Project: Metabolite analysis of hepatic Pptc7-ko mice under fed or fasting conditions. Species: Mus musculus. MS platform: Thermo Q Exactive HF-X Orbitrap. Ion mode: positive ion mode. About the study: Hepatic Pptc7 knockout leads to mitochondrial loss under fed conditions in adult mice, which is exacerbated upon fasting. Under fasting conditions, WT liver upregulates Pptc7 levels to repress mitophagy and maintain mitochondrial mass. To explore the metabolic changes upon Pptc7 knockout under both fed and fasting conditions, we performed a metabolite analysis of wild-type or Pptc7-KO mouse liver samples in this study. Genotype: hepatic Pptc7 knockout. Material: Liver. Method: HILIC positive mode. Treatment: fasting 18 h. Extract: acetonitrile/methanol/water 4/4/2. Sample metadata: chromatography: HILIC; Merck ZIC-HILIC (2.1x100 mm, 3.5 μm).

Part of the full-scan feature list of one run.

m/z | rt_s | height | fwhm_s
754.537 | 36 | 9.9e5 | 2
481.261 | 36 | 9.7e5 | 3
776.557 | 36 | 9.5e5 | 2
752.556 | 36 | 9.5e5 | 4
583.323 | 36 | 9.2e5 | 3
603.292 | 36 | 8.7e5 | 3
621.302 | 36 | 7.4e5 | 3
796.582 | 36 | 7.4e5 | 3
736.489 | 36 | 6.9e5 | 6
601.333 | 36 | 5.7e5 | 2
835.530 | 36 | 5.2e5 | 6
388.264 | 36 | 4.7e5 | 3
812.446 | 36 | 4.2e5 | 5
730.537 | 36 | 4.2e5 | 5
758.567 | 36 | 4.2e5 | 2
409.183 | 36 | 4.0e5 | 3
772.580 | 36 | 3.9e5 | 3
750.506 | 36 | 3.4e5 | 3
362.326 | 36 | 3.2e5 | 7
817.551 | 36 | 2.9e5 | 4
332.315 | 37 | 2.1e6 | 2
212.149 | 37 | 5.8e5 | 5
137.071 | 37 | 5.0e5 | 7
643.284 | 37 | 4.6e5 | 3
570.282 | 37 | 2.8e5 | 2
349.183 | 38 | 2.3e6 | 4
277.104 | 38 | 1.6e6 | 5
457.180 | 38 | 6.2e5 | 22
270.315 | 38 | 5.5e5 | 5
319.303 | 38 | 3.8e5 | 5
475.270 | 38 | 3.1e5 | 5
332.330 | 38 | 2.9e6 | 7
290.268 | 38 | 2.4e6 | 4
186.995 | 38 | 2.0e6 | 5
834.597 | 38 | 9.3e5 | 5
619.271 | 38 | 8.8e5 | 5
560.262 | 38 | 8.2e5 | 5
233.078 | 38 | 7.7e5 | 5
284.972 | 38 | 5.3e5 | 5
339.170 | 38 | 5.3e5 | 6
854.567 | 38 | 4.8e5 | 4
840.550 | 38 | 3.5e5 | 4
390.297 | 38 | 3.0e5 | 6
456.168 | 38 | 3.0e5 | 6
925.519 | 38 | 2.6e5 | 7
814.533 | 39 | 2.6e6 | 6
337.104 | 39 | 2.3e6 | 4
812.516 | 39 | 1.7e6 | 6
858.524 | 39 | 1.3e6 | 5
365.156 | 39 | 1.3e6 | 6
832.583 | 39 | 1.3e6 | 5
834.526 | 39 | 9.4e5 | 6
374.302 | 39 | 9.3e5 | 7
256.299 | 39 | 9.3e5 | 9
268.998 | 39 | 8.4e5 | 5
252.157 | 39 | 7.6e5 | 7
784.483 | 39 | 6.9e5 | 4
830.498 | 39 | 6.6e5 | 6
760.486 | 39 | 6.3e5 | 6
735.334 | 39 | 5.7e5 | 6
828.550 | 39 | 5.5e5 | 4
222.055 | 39 | 5.4e5 | 5
828.490 | 39 | 4.2e5 | 6
243.120 | 39 | 4.2e5 | 4
852.400 | 39 | 3.8e5 | 5
374.362 | 39 | 3.4e5 | 6
89.060 | 39 | 3.3e5 | 6
856.509 | 39 | 3.2e5 | 5
395.167 | 39 | 3.1e5 | 5
250.177 | 39 | 3.1e5 | 6
360.362 | 39 | 3.0e5 | 9
553.255 | 39 | 2.4e6 | 6
199.999 | 39 | 2.3e6 | 6
569.229 | 39 | 2.2e6 | 9
909.545 | 39 | 2.1e6 | 8
181.028 | 39 | 2.1e6 | 5
284.200 | 39 | 1.6e6 | 4
232.061 | 39 | 1.1e6 | 3
165.051 | 39 | 1.1e6 | 7
254.172 | 39 | 1.0e6 | 5
199.001 | 39 | 9.7e5 | 6
802.476 | 39 | 9.3e5 | 8
369.160 | 39 | 7.6e5 | 5
210.079 | 39 | 6.5e5 | 5
330.336 | 39 | 6.4e5 | 7
589.326 | 39 | 6.3e5 | 6
196.126 | 39 | 6.1e5 | 5
810.598 | 39 | 5.8e5 | 4
316.211 | 39 | 5.1e5 | 6
830.565 | 39 | 4.5e5 | 4
804.551 | 39 | 4.4e5 | 6
168.123 | 39 | 3.5e5 | 6
810.498 | 39 | 3.5e5 | 3
206.077 | 39 | 3.3e5 | 4
571.232 | 39 | 3.0e5 | 5
241.025 | 39 | 2.9e5 | 3
881.511 | 39 | 2.9e5 | 7
242.284 | 39 | 2.7e5 | 7
782.567 | 40 | 9.9e5 | 6
107.967 | 40 | 9.8e5 | 5
202.969 | 40 | 7.6e5 | 6
376.318 | 40 | 7.2e5 | 10
74.061 | 40 | 4.6e5 | 13
246.242 | 40 | 4.3e5 | 10
110.060 | 40 | 3.2e5 | 12
122.966 | 40 | 2.0e6 | 8
421.316 | 41 | 2.3e6 | 9
164.074 | 41 | 1.1e6 | 5
256.263 | 41 | 1.1e6 | 4
199.990 | 41 | 1.0e6 | 5
653.321 | 41 | 8.2e5 | 9
122.722 | 41 | 7.8e5 | 4
123.390 | 41 | 7.5e5 | 4
480.244 | 41 | 5.2e5 | 8
123.081 | 41 | 4.7e5 | 8
790.468 | 41 | 4.3e5 | 17
435.315 | 41 | 4.1e5 | 14
702.411 | 41 | 3.7e5 | 8
804.487 | 41 | 3.6e5 | 8
576.331 | 41 | 3.5e5 | 4
638.346 | 41 | 3.4e5 | 9
158.964 | 41 | 6.5e5 | 7
712.300 | 41 | 5.6e5 | 9
174.938 | 41 | 5.0e5 | 4
79.990 | 42 | 2.0e6 | 5
421.196 | 42 | 3.7e5 | 7
446.253 | 42 | 1.8e6 | 10
90.092 | 42 | 4.7e5 | 13
237.123 | 42 | 3.8e5 | 3
449.348 | 42 | 3.0e5 | 8
118.123 | 42 | 2.7e5 | 15
708.511 | 43 | 1.2e6 | 9
528.270 | 43 | 4.8e5 | 8
654.325 | 43 | 3.5e5 | 8
585.269 | 43 | 3.3e5 | 4
407.301 | 44 | 6.9e5 | 16
79.022 | 45 | 1.5e6 | 5
599.389 | 45 | 1.1e6 | 4
122.047 | 45 | 2.9e5 | 9
86.097 | 45 | 1.1e6 | 9
498.307 | 45 | 5.7e5 | 8
132.102 | 46 | 1.5e6 | 5
259.201 | 46 | 3.8e5 | 3
172.133 | 47 | 6.5e5 | 5
695.498 | 47 | 4.0e5 | 3
489.318 | 47 | 2.9e5 | 17
95.061 | 47 | 2.6e5 | 15
120.966 | 47 | 9.7e5 | 56
136.940 | 47 | 8.7e5 | 54
190.143 | 47 | 3.4e5 | 5
247.115 | 47 | 2.6e5 | 7
219.113 | 48 | 8.2e5 | 4
726.461 | 48 | 5.8e5 | 9
202.086 | 48 | 4.8e5 | 3
163.086 | 49 | 9.3e5 | 3
841.497 | 49 | 3.3e5 | 4
835.527 | 49 | 3.2e5 | 8
659.389 | 49 | 1.0e6 | 4
460.378 | 49 | 4.9e5 | 3
72.081 | 49 | 4.6e5 | 6
620.437 | 50 | 9.8e5 | 3
907.631 | 50 | 6.4e5 | 3
218.943 | 50 | 3.7e5 | 17
254.172 | 51 | 2.9e6 | 5
196.097 | 51 | 2.8e6 | 5
214.180 | 51 | 1.2e6 | 5
233.078 | 51 | 8.2e5 | 5
212.149 | 51 | 7.8e5 | 4
136.075 | 51 | 5.2e5 | 3
232.190 | 51 | 4.5e5 | 5
122.969 | 51 | 1.2e6 | 3
446.361 | 51 | 6.3e5 | 4
223.141 | 51 | 3.7e5 | 4
122.722 | 52 | 1.2e6 | 4
337.273 | 52 | 1.2e6 | 6
339.289 | 52 | 8.8e5 | 5
79.042 | 52 | 8.8e5 | 15
610.300 | 52 | 3.7e5 | 4
122.362 | 52 | 3.6e5 | 5
123.755 | 52 | 3.3e5 | 5
795.512 | 52 | 3.0e5 | 3
231.170 | 52 | 3.0e5 | 2
138.091 | 53 | 1.5e6 | 6
108.056 | 53 | 1.4e6 | 18
664.296 | 53 | 1.4e6 | 9
721.506 | 53 | 1.1e6 | 12
151.096 | 53 | 1.0e6 | 5
694.495 | 53 | 7.1e5 | 4
709.514 | 53 | 6.0e5 | 4
118.086 | 53 | 6.0e5 | 151
913.541 | 53 | 5.0e5 | 10
230.140 | 53 | 4.3e5 | 8
168.123 | 53 | 3.6e5 | 3
643.284 | 53 | 2.6e5 | 27
104.993 | 53 | 3.3e6 | 3
277.104 | 53 | 2.0e6 | 3
123.390 | 53 | 1.5e6 | 4
122.722 | 53 | 1.5e6 | 5
397.219 | 53 | 9.7e5 | 3
125.071 | 53 | 7.8e5 | 10
475.147 | 53 | 5.9e5 | 4
301.119 | 53 | 5.7e5 | 3
89.060 | 53 | 2.9e5 | 6
80.050 | 54 | 2.6e6 | 16
119.060 | 54 | 2.6e6 | 6
79.042 | 54 | 1.0e6 | 2
96.045 | 54 | 6.8e5 | 8
477.144 | 54 | 4.9e5 | 3
78.034 | 54 | 3.9e5 | 3
700.571 | 54 | 3.7e5 | 2
550.265 | 54 | 3.3e5 | 14
129.066 | 54 | 3.0e5 | 13
302.207 | 54 | 2.9e5 | 2
177.112 | 54 | 2.7e5 | 7
266.172 | 54 | 2.6e6 | 4
231.072 | 54 | 1.4e6 | 4
188.066 | 54 | 9.9e5 | 3
722.553 | 54 | 7.8e5 | 3
156.040 | 54 | 6.2e5 | 5
122.047 | 54 | 3.8e5 | 3
136.039 | 54 | 3.6e5 | 8
137.065 | 54 | 3.2e5 | 16
183.113 | 54 | 2.8e5 | 13
365.156 | 55 | 2.3e6 | 5
97.040 | 55 | 5.6e5 | 3
116.107 | 55 | 2.9e5 | 20
243.120 | 55 | 4.4e5 | 4
198.307 | 56 | 1.3e6 | 3
245.059 | 56 | 3.1e5 | 3
107.967 | 56 | 1.7e6 | 35
143.081 | 56 | 3.8e5 | 12
84.045 | 56 | 2.8e5 | 8
197.947 | 57 | 2.5e6 | 3
614.338 | 57 | 1.5e6 | 7
808.482 | 57 | 6.3e5 | 6
344.227 | 57 | 2.3e6 | 5
210.079 | 57 | 7.1e5 | 3
239.154 | 57 | 5.5e5 | 4
120.048 | 57 | 3.9e5 | 7
179.085 | 57 | 3.6e5 | 4
684.417 | 57 | 3.5e5 | 8
135.080 | 58 | 2.7e6 | 3
222.127 | 58 | 2.7e6 | 6
627.258 | 58 | 2.1e6 | 3
165.075 | 58 | 1.0e6 | 3
349.183 | 58 | 9.9e5 | 5
496.269 | 58 | 8.8e5 | 3
327.201 | 58 | 8.5e5 | 4
626.261 | 58 | 6.2e5 | 2
197.444 | 58 | 5.5e5 | 7
166.078 | 58 | 5.1e5 | 6
118.065 | 58 | 5.1e5 | 7
643.232 | 58 | 4.8e5 | 2
120.081 | 58 | 4.2e5 | 6
81.988 | 58 | 3.3e5 | 32
165.070 | 58 | 3.2e5 | 6
299.148 | 59 | 2.4e6 | 3
728.394 | 59 | 1.4e6 | 6
548.234 | 59 | 1.3e6 | 3
790.451 | 59 | 6.6e5 | 7
197.119 | 59 | 5.7e5 | 6
107.086 | 59 | 4.2e5 | 5
641.186 | 59 | 4.0e5 | 4
746.560 | 59 | 3.6e5 | 20
512.503 | 59 | 3.6e5 | 8
600.507 | 59 | 3.2e5 | 5
406.108 | 59 | 3.2e5 | 3
333.200 | 59 | 2.9e5 | 17
197.447 | 59 | 2.1e6 | 6
198.812 | 59 | 2.0e6 | 6
102.055 | 59 | 1.2e6 | 9
205.943 | 59 | 3.2e5 | 45
89.039 | 59 | 2.7e5 | 6
784.485 | 60 | 4.3e5 | 12
141.913 | 60 | 3.2e5 | 11
218.943 | 60 | 3.0e5 | 23
79.990 | 60 | 2.0e6 | 9
197.948 | 60 | 1.6e6 | 3
791.455 | 60 | 3.6e5 | 7
752.557 | 60 | 2.6e5 | 29
203.138 | 61 | 9.4e5 | 6
388.253 | 61 | 9.0e5 | 7
523.335 | 61 | 5.4e5 | 4
217.154 | 61 | 4.7e5 | 6
139.914 | 62 | 1.3e6 | 24
81.045 | 62 | 1.2e6 | 2
98.072 | 62 | 7.1e5 | 3
266.172 | 63 | 2.2e6 | 9
180.174 | 63 | 2.9e5 | 16
414.174 | 63 | 2.7e5 | 12
134.081 | 64 | 1.4e6 | 9
212.164 | 64 | 6.2e5 | 10
139.050 | 64 | 3.4e5 | 6
383.144 | 64 | 3.9e5 | 9
177.066 | 65 | 2.8e6 | 6
154.050 | 65 | 1.7e6 | 5
136.039 | 65 | 7.6e5 | 5
712.300 | 65 | 3.7e5 | 5
245.059 | 65 | 3.7e5 | 11
961.544 | 65 | 3.3e5 | 5
392.192 | 65 | 3.1e5 | 6
332.218 | 66 | 3.6e5 | 6
268.151 | 66 | 2.9e5 | 6
110.060 | 66 | 2.7e5 | 11
960.541 | 67 | 4.8e5 | 6
771.513 | 67 | 4.7e5 | 8
152.070 | 67 | 2.7e5 | 12
577.518 | 67 | 1.5e6 | 6
111.055 | 67 | 1.2e6 | 5
603.534 | 67 | 6.9e5 | 8
432.280 | 67 | 5.5e5 | 8
165.051 | 67 | 5.5e5 | 46
575.503 | 68 | 9.6e5 | 8
200.996 | 68 | 3.4e5 | 42
150.055 | 68 | 9.4e5 | 12
100.076 | 68 | 5.2e5 | 18
168.065 | 69 | 1.9e6 | 12
112.051 | 69 | 6.5e5 | 13
549.183 | 70 | 8.9e5 | 7
256.075 | 70 | 5.7e5 | 7
602.404 | 70 | 4.0e5 | 8
268.998 | 70 | 2.8e5 | 26
223.105 | 70 | 2.9e5 | 9
296.098 | 71 | 2.6e6 | 10
203.089 | 71 | 2.0e6 | 10
476.306 | 71 | 3.9e5 | 8
183.113 | 71 | 3.5e5 | 10
664.297 | 72 | 2.9e6 | 10
251.090 | 72 | 1.5e6 | 10
291.120 | 72 | 5.6e5 | 9
250.350 | 72 | 3.3e5 | 5
392.211 | 73 | 9.8e5 | 6
421.317 | 73 | 5.6e5 | 50
252.109 | 73 | 3.4e5 | 12
407.301 | 73 | 2.7e5 | 31
189.123 | 74 | 5.4e5 | 6
232.082 | 74 | 3.6e5 | 10
305.288 | 75 | 4.6e5 | 29
312.201 | 75 | 2.7e5 | 9
288.149 | 76 | 1.3e6 | 8
167.081 | 76 | 3.7e5 | 21
261.217 | 76 | 3.4e5 | 9
147.076 | 78 | 3.1e5 | 16
154.086 | 79 | 9.8e5 | 13
230.175 | 79 | 4.5e5 | 11
256.850 | 79 | 3.6e5 | 6
721.506 | 80 | 1.3e6 | 47
460.269 | 80 | 1.0e6 | 46
384.771 | 80 | 7.6e5 | 6
446.253 | 80 | 5.1e5 | 48
252.157 | 80 | 2.7e5 | 7
69.045 | 82 | 1.0e6 | 17
357.199 | 82 | 7.4e5 | 6
496.272 | 82 | 7.1e5 | 12
474.358 | 82 | 5.0e5 | 7
694.495 | 83 | 8.1e5 | 38
722.508 | 83 | 6.9e5 | 49
726.461 | 83 | 5.4e5 | 27
461.272 | 83 | 3.1e5 | 36
731.490 | 83 | 2.8e5 | 8
270.315 | 84 | 3.1e5 | 43
98.072 | 86 | 6.8e5 | 3
139.914 | 88 | 1.6e6 | 57
107.967 | 88 | 1.4e6 | 7
172.040 | 89 | 2.8e5 | 17
464.282 | 91 | 2.3e6 | 18
482.293 | 91 | 1.0e6 | 18
286.274 | 91 | 3.5e5 | 16
523.289 | 91 | 3.1e5 | 17
187.144 | 91 | 5.8e5 | 13
104.071 | 93 | 1.1e6 | 9
86.061 | 93 | 4.9e5 | 22
457.180 | 94 | 1.2e6 | 11
167.093 | 94 | 8.5e5 | 13
500.304 | 94 | 6.5e5 | 18
113.071 | 94 | 5.4e5 | 19
276.180 | 94 | 3.1e5 | 19
74.097 | 95 | 9.1e5 | 91
166.097 | 95 | 4.1e5 | 5
144.982 | 95 | 1.6e6 | 57
150.058 | 95 | 4.4e5 | 13
680.479 | 96 | 2.8e6 | 63
148.993 | 96 | 1.8e6 | 48
522.285 | 96 | 1.2e6 | 18
311.211 | 96 | 5.6e5 | 6
332.315 | 96 | 5.4e5 | 42
544.267 | 96 | 5.3e5 | 18
192.944 | 96 | 4.8e5 | 8
208.918 | 96 | 4.7e5 | 20
392.192 | 96 | 4.3e5 | 9
370.331 | 96 | 3.4e5 | 6
107.967 | 96 | 2.1e6 | 17
708.511 | 96 | 1.5e6 | 42
346.273 | 96 | 6.5e5 | 10
607.390 | 96 | 5.5e5 | 35
164.967 | 96 | 3.4e5 | 43
293.895 | 96 | 3.3e5 | 30
228.195 | 96 | 3.3e5 | 51
277.922 | 96 | 2.8e5 | 8
517.330 | 97 | 4.0e5 | 15
